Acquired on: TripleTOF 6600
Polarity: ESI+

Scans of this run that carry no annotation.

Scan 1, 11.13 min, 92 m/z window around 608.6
S over 50%: m/z 355.0662, 441.7995, 460.7439, 481.7133, 512.8226, 524.6871, 559.7338, 562.7043
M 10 to 50%: m/z 438.7904, 442.7177, 448.7220, 476.7528, 483.7432, 513.7264, 561.6563, 569.7285, 583.7191, 584.7068

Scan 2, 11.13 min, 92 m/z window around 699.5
S over 50%: m/z 505.7409, 530.6491, 541.6465, 567.5942, 573.7177, 576.7069, 577.7231, 583.5884, 586.7558, 589.5765, 594.6595, 595.6636, 599.6780, 602.7090, 603.6010, 612.6082, 620.6730, 663.6564

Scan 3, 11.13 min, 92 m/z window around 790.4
S over 50%: m/z 328.1416, 584.6960, 593.6611, 595.6630, 601.6626, 624.6209, 639.6663, 641.6660, 646.6305, 651.7546, 656.0713, 659.6373, 660.6384, 665.6493, 666.7295, 667.5746, 689.3245, 726.6329

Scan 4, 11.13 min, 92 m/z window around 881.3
S over 50%: m/z 667.6417, 676.6331, 686.5744, 696.6556, 699.5275, 710.0789, 748.6760, 765.5403, 769.6180, 776.5094, 807.7079
M 10 to 50%: m/z 628.5808, 674.5670, 683.5734, 683.6409, 727.6933, 752.4688, 788.5884

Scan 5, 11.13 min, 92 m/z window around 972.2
S over 50%: m/z 725.4825, 735.5249, 774.5172, 775.5885, 798.3754, 801.5372, 808.5403, 810.5276, 812.4846, 833.5636
M 10 to 50%: m/z 754.5678, 772.5861, 825.5623, 859.5137, 859.6249, 866.4385, 870.4737, 884.7626

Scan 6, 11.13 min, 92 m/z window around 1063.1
S over 50%: m/z 716.6055, 746.4959, 749.5837, 772.8531, 797.5483, 802.4778, 809.5410, 815.6099, 838.4119, 862.5220, 867.5819, 867.9410, 879.5174, 896.4537, 899.4272, 903.5634, 915.4977, 988.3091

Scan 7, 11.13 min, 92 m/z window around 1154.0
S over 50%: m/z 849.4396, 850.4263, 860.4342, 861.4911, 884.4285, 892.4794, 892.5600, 908.6575, 935.5212, 944.4902, 949.5984, 957.4935, 970.4130, 984.4233, 988.5145, 992.4744, 999.3864, 1001.5243

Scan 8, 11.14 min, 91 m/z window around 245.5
S over 50%: m/z 269.9556, 271.9517
M 10 to 50%: m/z 141.9545, 149.0202, 182.9599, 190.9381, 205.0844, 207.0283, 208.9400, 214.9151, 217.1029, 223.0599, 223.9863, 230.8860, 239.0876, 273.9529, 279.1566, 281.0488

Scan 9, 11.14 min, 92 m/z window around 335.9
S over 50%: m/z 281.0475, 297.0801, 301.1379
M 10 to 50%: m/z 258.8604, 282.0476, 283.0468, 298.0789, 299.0747, 313.9004, 331.2329, 355.0695, 360.8813
W up to 10%: m/z 272.8766, 300.8765, 335.2145, 341.8973, 358.8908, 371.3104

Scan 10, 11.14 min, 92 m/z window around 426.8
S over 50%: m/z 441.7961, 445.7905, 449.7870
M 10 to 50%: m/z 359.7950, 371.7952, 386.8075, 392.8121, 399.3406, 404.7876, 408.7896, 421.3245, 442.7921, 443.7982, 445.1203, 447.7981, 450.7830, 453.7820, 467.7932

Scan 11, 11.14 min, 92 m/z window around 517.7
S over 50%: m/z 441.7972, 445.7925
M 10 to 50%: m/z 371.7924, 404.7891, 439.8026, 442.7995, 443.7955, 446.7935, 447.7908, 449.7861, 459.8114, 463.8011, 482.8235, 486.8213
W up to 10%: m/z 372.7930, 417.7964, 444.7993, 450.7872

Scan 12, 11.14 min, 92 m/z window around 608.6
S over 50%: m/z 355.0669, 404.7882, 441.7939, 442.7923, 480.7338, 487.8457, 514.6658, 519.6355, 533.7079, 555.6918, 565.6937, 567.7350, 610.1760
M 10 to 50%: m/z 288.9179, 535.7112, 548.7230, 551.6615, 571.7026

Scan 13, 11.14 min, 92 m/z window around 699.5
S over 50%: m/z 288.9211, 429.0911, 494.2191, 540.6232, 554.6390, 554.7223, 576.7521, 584.6436, 597.6575, 599.5976, 601.6401, 627.6306, 630.6159, 637.6745, 641.6014, 644.5734, 691.1380, 883.5015

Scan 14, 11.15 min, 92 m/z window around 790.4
S over 50%: m/z 454.7661, 581.6986, 586.6169, 592.5914, 635.6603, 638.5960, 638.7050, 642.6607, 647.5714, 656.6013, 660.5858, 673.6202, 677.7003, 678.6312, 715.6686, 746.6673, 758.6066, 789.3675

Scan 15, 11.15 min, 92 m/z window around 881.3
S over 50%: m/z 621.5901, 649.6553, 652.6584, 660.5755, 668.6492, 669.5247, 681.6188, 700.5904, 706.6140, 725.5015, 726.5800, 736.5720, 736.6863, 745.5696
M 10 to 50%: m/z 703.5802, 718.6766, 799.6557, 812.5126

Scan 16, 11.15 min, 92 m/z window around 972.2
S over 50%: m/z 730.4919, 757.5763, 767.7004, 803.6220, 815.5765, 820.6385, 822.4586, 835.4826, 838.7698, 847.4188, 867.4165, 884.6248, 889.5291
M 10 to 50%: m/z 636.5688, 658.5731, 700.5551, 835.6003, 905.4852

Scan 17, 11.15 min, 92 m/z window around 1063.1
S over 50%: m/z 782.6053, 794.5327, 804.4543, 828.4534, 846.6259, 883.3889, 890.4616, 896.5147, 898.4753, 962.4746, 977.5835
M 10 to 50%: m/z 738.4942, 784.5285, 824.5059, 848.9055, 905.4937, 908.5072, 994.4556

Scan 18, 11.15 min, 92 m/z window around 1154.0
S over 50%: m/z 781.5978, 797.7308, 863.4503, 900.5455, 908.4289, 912.3954, 915.4902, 921.4489, 937.3786, 952.4008, 967.4950, 968.3198, 975.4352, 989.3544, 990.3412, 1014.4579, 1031.3141, 1037.5593

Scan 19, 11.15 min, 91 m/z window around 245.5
S over 50%: m/z 269.9546, 271.9535
M 10 to 50%: m/z 137.9614, 141.9550, 149.0195, 182.9585, 205.0809, 207.0289, 214.9117, 217.1025, 223.0595, 223.9852, 230.8858, 239.0853, 271.1829, 273.9536, 279.1556, 281.0469

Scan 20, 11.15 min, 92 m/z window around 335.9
S over 50%: m/z 281.0477, 297.0793, 301.1384
M 10 to 50%: m/z 258.8602, 272.8736, 282.0472, 283.0452, 298.0809, 299.0680, 300.8773, 308.0873, 313.9010, 331.2356, 335.2151, 341.8988, 355.0668, 360.8853
W up to 10%: m/z 358.8839

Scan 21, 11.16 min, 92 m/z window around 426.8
S over 50%: m/z 371.7930, 441.7958, 445.7915, 449.7834
M 10 to 50%: m/z 214.9113, 255.1909, 375.7911, 388.2824, 389.8098, 392.8110, 404.7852, 425.2121, 442.7943, 443.7936, 446.7936, 447.8019, 451.7889, 459.8058

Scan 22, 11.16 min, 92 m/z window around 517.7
S over 50%: m/z 441.7985, 445.7918
M 10 to 50%: m/z 371.7917, 404.7876, 439.8004, 442.7991, 443.8000, 446.7932, 447.7909, 449.7887, 459.8111, 463.8029, 482.8237
W up to 10%: m/z 372.7868, 413.7994, 444.7969, 464.8026, 486.8193

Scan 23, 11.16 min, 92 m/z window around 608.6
S over 50%: m/z 318.7909, 355.0638, 442.7911, 470.7449, 471.7041, 483.7361, 487.2583, 489.7245, 499.7197, 507.7114, 515.6704, 517.6828, 530.7104, 558.7072, 567.6730, 573.7402, 593.6519, 610.1696

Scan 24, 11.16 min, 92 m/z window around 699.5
S over 50%: m/z 542.7244, 548.6920, 550.8521, 559.6702, 588.6658, 595.5899, 596.7039, 602.6913, 603.6200, 615.6667, 616.6667, 627.7645, 636.7722, 643.6227, 643.7182, 651.6646, 669.6558, 671.6888

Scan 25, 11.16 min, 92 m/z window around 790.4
S over 50%: m/z 597.6931, 604.7402, 608.6923, 632.6174, 642.6844, 682.7038, 717.7228, 719.6504
M 10 to 50%: m/z 589.6586, 590.6565, 650.6469, 673.6630, 678.4977, 701.5649, 703.6086, 708.5868, 721.5957, 731.6580

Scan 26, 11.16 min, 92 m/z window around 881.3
S over 50%: m/z 585.6821, 671.5912, 672.6048, 678.6104, 692.5500, 709.5741, 716.6039, 721.5565, 738.6423, 752.4113, 753.5923, 758.5914, 765.5126, 814.4677, 816.6976
M 10 to 50%: m/z 659.4825, 680.6099, 702.6578

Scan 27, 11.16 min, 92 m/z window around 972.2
S over 50%: m/z 670.6701, 670.7263, 688.5507, 688.6367, 693.6678, 710.5005, 724.5450, 735.0009, 739.4413, 781.5947, 790.0861, 790.6724, 791.6061, 794.4962, 808.6465, 849.6160, 880.4280, 885.4858

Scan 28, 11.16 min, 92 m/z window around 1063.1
S over 50%: m/z 821.4542, 823.5378, 847.4109, 871.4691, 876.9270, 887.4246, 893.5488
M 10 to 50%: m/z 722.5580, 739.4852, 740.5071, 789.6085, 812.5038, 816.5090, 817.5005, 858.5571, 906.4684, 924.5036, 964.3789

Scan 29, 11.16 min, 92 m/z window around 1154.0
S over 50%: m/z 739.5081, 789.4507, 820.4866, 867.3569, 868.5567, 873.3873, 884.4832, 886.4661, 908.4102, 910.3956, 910.5084, 927.5341, 929.3956, 931.4004, 960.3599, 986.3125, 990.3813, 992.4154

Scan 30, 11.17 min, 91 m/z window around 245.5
S over 50%: m/z 269.9563, 271.9548
M 10 to 50%: m/z 149.0210, 182.9597, 190.9334, 205.0839, 207.0288, 208.9407, 214.9134, 217.1037, 223.0614, 223.9859, 230.8884, 239.0873, 240.9109, 273.9511, 279.1559, 281.0475
